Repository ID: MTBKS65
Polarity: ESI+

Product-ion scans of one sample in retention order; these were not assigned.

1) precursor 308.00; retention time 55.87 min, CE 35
175.08 8
180.08 3
202.02 26
208.15 7
209.11 9
238.08 3
244.04 81
245.17 13
266.01 49
280.02 100

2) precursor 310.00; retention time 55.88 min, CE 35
175.05 3
177.10 5
202.04 8
203.95 19
208.11 5
209.11 7
210.17 3
211.17 2
225.07 2
239.91 3
244.03 30
245.95 67
247.09 8
267.94 59
281.97 100

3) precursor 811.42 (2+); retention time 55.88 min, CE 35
666.25 13
666.89 5
680.38 54
722.82 10
723.69 9
727.85 4
728.67 5
736.73 100
737.50 31
788.28 11
788.88 5
793.80 14
1065.46 5
1066.57 6
1164.60 6
1165.58 20
1166.51 5
1222.63 10

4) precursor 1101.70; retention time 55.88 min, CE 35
339.30 6
391.28 3
485.34 16
486.23 8
504.29 5
598.38 3
607.37 9
632.35 3
637.14 3
647.37 25
665.27 100
745.33 4
891.46 5
892.35 5
970.55 7
988.50 3
1043.52 17
1083.59 27

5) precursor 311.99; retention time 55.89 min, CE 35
177.06 6
179.02 3
182.20 3
204.04 22
206.02 13
208.15 3
210.06 6
211.16 5
226.95 3
246.03 73
247.11 17
248.10 34
249.14 4
269.29 6
270.02 60
282.06 3
283.17 16
284.12 100

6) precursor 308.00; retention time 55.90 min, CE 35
175.04 8
180.01 3
201.99 28
208.15 8
209.17 10
216.01 3
238.03 3
244.06 79
245.11 15
265.95 51
280.01 100

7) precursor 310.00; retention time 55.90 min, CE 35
177.02 5
202.09 11
204.06 16
208.13 5
209.17 6
210.21 3
211.15 3
240.11 2
244.03 26
245.23 9
246.04 47
247.14 6
267.94 49
281.99 100

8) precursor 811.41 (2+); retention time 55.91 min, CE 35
666.57 12
680.24 41
681.01 13
722.41 4
723.13 13
728.00 4
736.76 100
737.63 28
788.34 22
793.22 7
793.97 7
801.92 5
1065.56 6
1066.59 7
1164.58 11
1165.60 18
1221.60 4
1222.59 7

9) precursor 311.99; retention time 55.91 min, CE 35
176.84 6
179.01 3
204.00 19
206.04 10
208.18 3
209.09 4
210.09 6
211.17 7
242.13 2
246.01 67
247.09 20
248.08 31
249.09 4
268.10 2
269.21 7
270.02 52
283.02 14
284.02 100

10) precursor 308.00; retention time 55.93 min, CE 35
175.06 8
180.17 3
202.01 27
208.12 9
209.09 9
238.05 4
244.06 98
245.14 13
265.92 52
280.01 100

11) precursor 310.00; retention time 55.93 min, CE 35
175.09 2
177.04 6
202.02 7
204.02 24
208.03 4
209.15 6
210.17 2
211.20 3
225.10 2
240.03 2
244.05 30
245.21 7
246.05 51
247.13 7
267.41 3
268.04 55
281.98 100

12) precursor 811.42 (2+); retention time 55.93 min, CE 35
666.23 11
680.22 42
680.90 8
681.54 4
722.83 8
723.52 3
728.55 4
736.87 100
737.91 5
788.52 18
793.30 4
794.10 6
995.55 4
1066.46 6
1164.54 7
1165.55 11
1166.60 5
1222.55 7

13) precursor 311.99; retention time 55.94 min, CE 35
177.09 7
179.01 3
203.97 21
206.04 11
208.15 2
209.14 4
210.16 5
211.07 6
218.13 2
227.00 2
245.15 4
246.03 57
247.11 16
248.07 30
249.16 5
269.91 60
283.02 11
283.96 100

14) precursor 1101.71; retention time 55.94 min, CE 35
339.25 7
357.17 3
485.31 16
486.32 10
504.25 4
514.23 3
536.15 4
598.45 3
607.35 6
632.45 3
647.31 26
665.27 100
834.38 3
891.49 5
892.44 7
1043.44 18
1073.60 3
1083.59 29

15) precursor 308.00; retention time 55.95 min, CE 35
175.13 8
180.11 2
202.03 32
208.09 7
209.05 9
223.04 4
238.11 2
244.06 88
245.16 14
265.98 56
279.97 100

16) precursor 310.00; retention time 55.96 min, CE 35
175.00 3
177.12 6
202.03 7
203.98 22
208.20 7
209.14 6
210.08 3
211.17 2
225.13 2
240.03 3
244.12 27
245.23 6
246.08 58
247.14 7
267.96 52
282.01 100

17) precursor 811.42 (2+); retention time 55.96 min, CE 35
308.19 4
665.86 5
666.52 13
680.17 47
680.97 19
722.81 12
723.54 4
736.74 100
737.56 24
788.16 18
788.99 7
793.66 6
1065.60 5
1066.53 7
1164.56 12
1165.54 17
1166.65 4
1222.66 5

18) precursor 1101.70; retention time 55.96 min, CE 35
339.21 7
485.22 15
486.25 9
504.23 5
514.32 3
598.38 4
607.31 10
632.33 4
647.37 31
665.23 100
745.36 4
891.55 8
892.50 6
970.55 6
988.53 5
1043.58 16
1073.54 3
1083.69 35

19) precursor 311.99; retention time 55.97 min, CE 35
177.08 7
179.19 3
182.12 2
204.01 18
205.96 10
208.07 3
209.16 3
210.10 8
211.05 9
227.06 4
241.99 4
246.11 73
247.11 13
248.04 29
249.04 4
269.92 66
283.33 12
284.14 100

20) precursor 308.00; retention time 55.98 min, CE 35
175.11 8
180.14 3
201.99 27
208.12 8
209.07 9
223.07 3
237.96 3
244.10 86
245.11 12
266.02 53
280.01 100

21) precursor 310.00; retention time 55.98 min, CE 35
175.06 3
177.07 4
202.02 12
204.01 16
208.17 4
209.09 5
210.18 3
211.19 4
244.02 24
245.35 9
246.10 50
247.17 8
267.48 5
268.09 46
281.96 100

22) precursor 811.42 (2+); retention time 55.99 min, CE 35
666.15 22
680.10 84
681.04 15
722.69 18
727.66 7
736.32 97
737.00 100
788.20 30
793.20 11
794.09 7
802.10 6
994.50 7
1065.48 12
1066.50 6
1164.58 30
1165.64 19
1221.58 11
1222.57 7

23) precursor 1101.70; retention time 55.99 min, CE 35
339.19 7
391.29 3
485.31 16
486.29 6
504.41 4
514.34 3
598.44 4
607.23 11
647.36 29
665.22 100
745.36 3
891.41 10
892.48 7
970.47 5
988.53 5
1043.45 22
1073.67 4
1083.57 32

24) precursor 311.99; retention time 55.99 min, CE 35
177.05 6
179.05 3
182.15 2
203.99 22
206.09 11
208.05 4
209.10 4
210.08 6
211.16 7
241.94 2
245.30 4
246.04 59
247.03 15
248.02 31
249.04 4
269.86 61
283.23 14
284.05 100

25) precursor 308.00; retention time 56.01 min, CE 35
174.99 8
180.20 2
202.09 32
208.15 9
209.18 10
216.14 3
222.99 3
238.08 2
244.05 91
245.10 15
265.96 56
280.03 100

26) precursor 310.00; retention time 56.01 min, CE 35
175.10 3
177.10 5
180.10 3
202.01 9
204.03 17
208.09 4
209.07 6
210.17 3
211.20 3
225.09 2
240.03 3
244.08 26
245.10 9
246.07 59
247.08 8
268.01 57
281.13 7
282.04 100

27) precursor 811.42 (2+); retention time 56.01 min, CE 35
666.10 19
680.14 82
681.03 10
722.69 21
728.13 8
736.31 93
737.02 100
788.17 30
793.12 10
794.03 8
801.77 8
994.48 6
1065.52 12
1066.51 7
1164.54 27
1165.60 16
1221.60 10
1222.53 7

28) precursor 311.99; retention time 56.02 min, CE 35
176.98 6
179.17 3
204.02 20
206.12 8
208.04 3
209.14 4
210.16 6
211.11 6
242.10 3
245.00 3
246.04 56
247.20 21
248.06 29
249.10 3
269.15 6
270.07 51
283.19 17
284.04 100

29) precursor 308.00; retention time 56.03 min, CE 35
175.09 9
180.13 3
202.02 28
208.08 9
209.10 8
216.10 2
223.03 2
238.10 4
244.05 83
245.16 11
265.91 47
280.02 100

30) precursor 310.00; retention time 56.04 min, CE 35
175.06 3
177.12 6
202.00 10
203.17 3
203.97 18
208.14 6
209.10 5
210.09 3
211.18 3
225.10 2
240.06 3
244.06 30
245.08 10
246.08 57
247.21 8
267.93 55
281.14 8
282.00 100

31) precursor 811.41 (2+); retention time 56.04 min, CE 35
665.89 9
666.59 7
680.11 49
680.96 8
722.69 14
727.66 5
736.64 100
737.44 10
788.09 19
793.25 7
794.07 4
801.76 6
1065.51 7
1066.57 4
1164.56 17
1165.54 9
1221.57 6
1222.53 4

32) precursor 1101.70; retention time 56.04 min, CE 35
339.22 5
372.30 2
485.30 17
486.26 8
504.23 5
598.37 3
607.35 10
632.34 4
647.31 29
665.25 100
745.27 4
891.45 7
892.51 3
970.55 5
988.54 4
1043.38 16
1073.46 3
1083.60 32

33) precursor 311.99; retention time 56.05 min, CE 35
177.00 5
179.15 2
203.95 20
205.25 2
206.00 8
209.15 4
210.17 5
211.15 6
242.05 3
245.26 5
246.08 57
247.08 17
248.06 30
249.13 4
269.15 4
269.98 47
283.02 10
284.00 100

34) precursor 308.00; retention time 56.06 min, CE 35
174.98 7
180.04 3
202.02 30
208.14 7
209.18 8
238.11 3
244.06 92
245.08 11
266.03 57
279.99 100

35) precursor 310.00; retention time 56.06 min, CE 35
175.03 4
176.96 5
202.08 10
204.09 19
208.13 4
209.12 6
210.18 2
211.25 3
225.01 3
240.13 2
244.04 31
245.25 7
246.07 59
247.19 9
267.89 56
281.99 100

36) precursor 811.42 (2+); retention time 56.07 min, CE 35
666.15 12
679.80 28
680.52 32
722.39 8
723.07 7
736.61 100
737.45 20
788.12 18
793.20 6
794.07 5
802.02 4
994.41 4
1065.53 8
1066.52 4
1164.56 17
1165.65 11
1221.63 6
1222.62 5

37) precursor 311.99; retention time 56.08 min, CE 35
177.00 6
179.10 3
182.05 3
203.98 19
206.00 9
209.12 3
210.10 5
211.05 7
242.03 3
245.26 7
246.14 57
247.11 17
248.09 32
249.15 4
269.12 5
269.98 53
283.02 15
284.07 100

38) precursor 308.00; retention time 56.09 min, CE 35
175.06 8
180.11 5
201.99 26
208.11 5
209.20 11
216.10 3
223.03 2
244.06 83
245.16 12
266.00 57
279.99 100

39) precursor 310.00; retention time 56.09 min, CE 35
175.12 3
177.01 5
180.04 3
202.06 10
204.00 20
208.09 5
209.14 7
210.09 2
211.19 4
225.06 2
239.97 3
244.07 30
245.08 7
246.06 61
247.11 8
268.02 56
281.97 100

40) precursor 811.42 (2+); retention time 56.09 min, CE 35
665.88 7
666.64 7
680.09 46
680.98 7
722.67 10
728.15 4
736.59 100
737.51 12
788.13 17
788.92 4
793.56 8
801.69 5
1065.46 6
1066.50 4
1164.52 17
1165.61 10
1221.58 7
1222.61 4

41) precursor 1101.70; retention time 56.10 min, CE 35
339.24 5
485.30 18
486.27 9
504.29 6
598.48 3
607.28 10
632.28 2
647.28 29
665.24 100
745.20 4
859.48 3
891.36 8
892.32 6
970.35 5
988.48 3
1043.54 18
1073.58 4
1083.58 31

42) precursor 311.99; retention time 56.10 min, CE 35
177.06 5
179.08 3
203.94 21
206.09 8
208.17 3
209.06 4
210.07 6
211.04 5
242.03 3
245.03 5
246.05 59
247.09 20
248.07 34
249.18 5
269.19 7
269.93 54
283.03 18
284.03 100

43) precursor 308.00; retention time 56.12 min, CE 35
175.08 7
180.10 3
201.99 26
208.08 6
209.16 8
222.98 2
238.02 4
244.01 79
245.13 10
265.96 50
280.08 100

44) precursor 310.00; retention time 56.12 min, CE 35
175.00 3
177.18 5
180.05 2
201.99 8
204.03 19
208.11 5
209.14 6
210.07 3
210.94 2
244.07 31
245.14 6
246.18 56
247.14 8
267.95 62
281.97 100

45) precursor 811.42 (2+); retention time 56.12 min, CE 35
666.13 18
680.14 74
681.06 12
722.72 18
736.34 65
737.06 100
788.18 30
789.12 6
793.17 9
794.01 9
801.75 9
1065.48 9
1066.46 8
1164.50 22
1165.56 17
1166.59 7
1221.59 8
1222.53 9

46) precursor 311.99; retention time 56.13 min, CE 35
176.92 6
179.16 3
181.94 3
204.02 17
206.04 10
208.15 2
209.13 3
210.17 5
211.23 7
241.97 3
245.24 3
246.06 53
247.10 14
248.04 26
249.14 4
269.90 52
283.95 100

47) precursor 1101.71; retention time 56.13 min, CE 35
339.26 5
372.27 3
485.24 19
486.16 9
504.35 4
514.30 3
598.23 3
607.31 10
632.29 4
647.38 27
665.30 100
745.40 5
891.47 6
892.37 6
970.50 5
988.51 6
1043.51 17
1083.57 29

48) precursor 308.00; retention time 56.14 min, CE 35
175.06 6
180.20 3
202.00 27
208.22 5
209.16 6
215.99 3
244.05 81
245.16 9
265.91 48
280.01 100

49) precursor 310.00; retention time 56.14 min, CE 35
175.09 3
177.08 4
202.06 10
204.10 17
208.18 4
209.15 6
210.15 3
211.26 2
225.01 3
240.10 3
244.04 26
245.17 8
246.06 53
247.17 8
267.94 49
281.97 100

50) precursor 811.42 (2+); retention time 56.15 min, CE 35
666.08 11
666.95 5
680.18 56
681.00 11
722.84 10
736.30 31
736.97 100
737.88 6
788.23 23
789.02 12
793.67 7
1065.46 6
1066.56 5
1164.59 15
1165.54 18
1166.52 5
1221.70 6
1222.67 9

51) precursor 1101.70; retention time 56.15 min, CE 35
339.27 4
391.36 3
485.26 16
486.24 9
504.20 6
514.30 3
607.35 9
632.27 3
647.30 27
665.28 100
745.38 3
891.40 7
892.34 7
970.41 5
988.41 4
1043.42 17
1073.20 2
1083.66 31

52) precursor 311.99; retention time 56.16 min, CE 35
176.94 6
179.12 3
204.02 18
205.17 4
205.96 9
209.28 4
210.25 6
211.23 6
242.11 3
245.11 6
246.05 57
247.04 18
248.05 29
249.16 4
269.14 8
269.99 50
283.16 23
284.04 100

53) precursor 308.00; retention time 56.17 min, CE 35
175.00 9
180.16 2
202.07 27
208.02 6
209.11 9
223.03 2
238.05 2
244.08 86
245.08 12
265.92 57
280.05 100

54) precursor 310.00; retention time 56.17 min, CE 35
175.02 3
176.99 4
202.09 8
204.06 16
208.07 4
209.17 6
210.17 4
211.09 3
225.06 2
240.07 2
244.02 26
245.14 8
246.04 54
247.09 8
268.04 53
282.02 100

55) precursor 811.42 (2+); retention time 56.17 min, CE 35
666.57 7
679.85 15
680.53 39
722.69 13
723.45 6
736.73 100
737.50 28
788.24 13
789.06 7
793.18 4
794.01 7
802.03 6
1065.45 5
1066.50 6
1164.57 10
1165.54 17
1166.63 4
1222.47 8

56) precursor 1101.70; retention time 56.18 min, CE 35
339.23 7
391.32 3
485.30 18
486.33 8
504.27 5
514.32 3
598.40 3
607.32 8
632.40 3
647.25 29
665.23 100
859.47 3
891.33 5
892.29 9
970.51 4
988.61 3
1043.50 16
1083.57 31

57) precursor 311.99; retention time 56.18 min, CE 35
177.09 6
182.15 3
204.05 18
205.18 3
206.07 9
209.15 3
210.13 5
211.16 6
242.03 3
245.25 8
246.08 58
247.09 17
248.07 30
249.14 5
269.88 60
282.17 3
283.18 20
284.01 100

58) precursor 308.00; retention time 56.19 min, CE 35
175.03 9
180.15 3
202.13 28
208.12 6
209.14 8
216.09 3
238.15 3
244.07 83
245.06 9
265.91 51
280.06 100

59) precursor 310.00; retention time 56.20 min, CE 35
204.01 32
244.03 29
246.03 64
268.00 100
282.14 43

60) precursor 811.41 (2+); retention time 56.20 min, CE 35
666.11 14
680.14 49
680.86 9
722.71 13
728.11 8
736.73 100
737.54 22
788.30 20
789.05 5
794.13 4
801.99 4
1065.54 7
1066.56 6
1164.52 11
1165.55 16
1166.58 4
1221.60 4
1222.56 5

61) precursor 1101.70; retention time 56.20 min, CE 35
339.28 6
372.24 3
485.31 19
486.20 6
504.40 3
514.31 3
598.39 3
607.32 12
632.40 3
647.28 32
665.30 100
891.37 7
892.31 6
970.53 7
988.39 5
1043.45 16
1073.53 4
1083.62 34

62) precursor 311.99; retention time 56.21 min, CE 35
177.04 7
203.95 22
206.10 10
208.11 3
209.09 4
210.18 5
211.10 6
242.03 4
245.46 6
246.10 64
247.12 18
248.07 31
249.04 5
269.42 12
270.05 50
282.39 3
283.25 18
284.02 100

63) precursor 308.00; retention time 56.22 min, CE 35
175.04 7
180.16 3
202.09 29
208.12 8
209.18 9
216.09 2
223.00 3
238.04 3
244.06 91
245.04 14
266.00 57
280.04 100

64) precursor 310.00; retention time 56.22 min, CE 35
175.13 3
177.10 5
180.12 2
202.04 10
204.06 18
208.07 4
209.00 4
210.24 3
211.13 4
225.02 3
240.04 2
244.06 30
245.37 8
246.07 53
247.16 9
267.97 58
282.10 100

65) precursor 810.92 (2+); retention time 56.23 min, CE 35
666.09 20
679.85 51
680.45 44
722.60 17
727.66 6
736.37 100
737.08 68
787.89 17
788.52 16
793.12 10
793.86 6
994.48 7
1065.58 10
1066.55 4
1164.56 26
1165.57 15
1221.52 14
1222.54 10

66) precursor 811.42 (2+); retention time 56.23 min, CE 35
666.16 11
679.90 25
680.57 31
722.70 13
736.65 100
737.54 15
788.15 21
793.23 6
794.12 5
802.29 4
994.47 4
1065.49 7
1066.54 5
1164.58 15
1165.56 9
1166.61 4
1221.59 5
1222.51 4

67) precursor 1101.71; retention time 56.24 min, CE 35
339.37 5
391.23 4
485.26 16
486.33 5
504.25 6
598.46 5
607.22 8
632.46 3
647.37 26
664.81 6
665.42 100
745.25 4
891.49 6
892.38 5
970.49 5
988.48 3
1043.44 21
1083.61 30

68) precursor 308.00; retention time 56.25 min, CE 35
174.96 7
180.14 4
202.03 23
208.19 6
209.18 5
223.07 3
240.03 3
244.05 75
245.10 12
265.99 50
280.09 100

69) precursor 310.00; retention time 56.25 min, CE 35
174.97 3
177.03 4
180.08 3
202.07 7
204.08 19
208.03 4
208.96 3
210.12 4
211.14 2
225.01 2
240.08 3
244.06 35
245.12 5
246.06 52
247.11 8
267.89 48
282.02 100

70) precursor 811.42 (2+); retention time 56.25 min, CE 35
666.11 12
680.13 44
681.07 7
722.62 10
723.47 4
727.78 5
736.63 100
737.45 17
788.10 17
793.18 6
794.12 5
801.82 6
1065.54 8
1066.52 5
1164.54 16
1165.57 11
1221.59 6
1222.61 5

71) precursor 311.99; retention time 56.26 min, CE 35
177.02 4
179.08 2
203.99 24
206.10 11
208.15 2
209.15 4
210.15 4
211.12 8
227.11 3
242.00 3
246.08 61
247.11 16
248.14 35
249.14 4
269.29 5
269.94 50
283.02 7
284.10 100

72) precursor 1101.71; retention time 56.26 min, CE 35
339.16 5
391.33 4
485.31 16
486.29 7
504.37 4
514.29 2
598.28 2
607.30 10
632.34 3
647.29 27
665.22 100
745.30 4
891.48 7
892.40 6
970.51 5
988.58 3
1043.43 15
1083.57 28

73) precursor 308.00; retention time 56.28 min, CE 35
175.00 7
180.16 3
201.99 27
208.27 8
209.14 8
216.17 2
238.00 2
244.01 84
245.07 11
266.04 50
280.09 100

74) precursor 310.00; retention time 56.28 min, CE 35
174.94 3
177.14 4
202.07 8
203.95 19
208.16 6
209.23 6
210.16 2
211.16 3
218.26 2
224.98 2
239.89 3
244.06 29
245.22 7
246.09 54
247.12 7
267.97 57
281.96 100
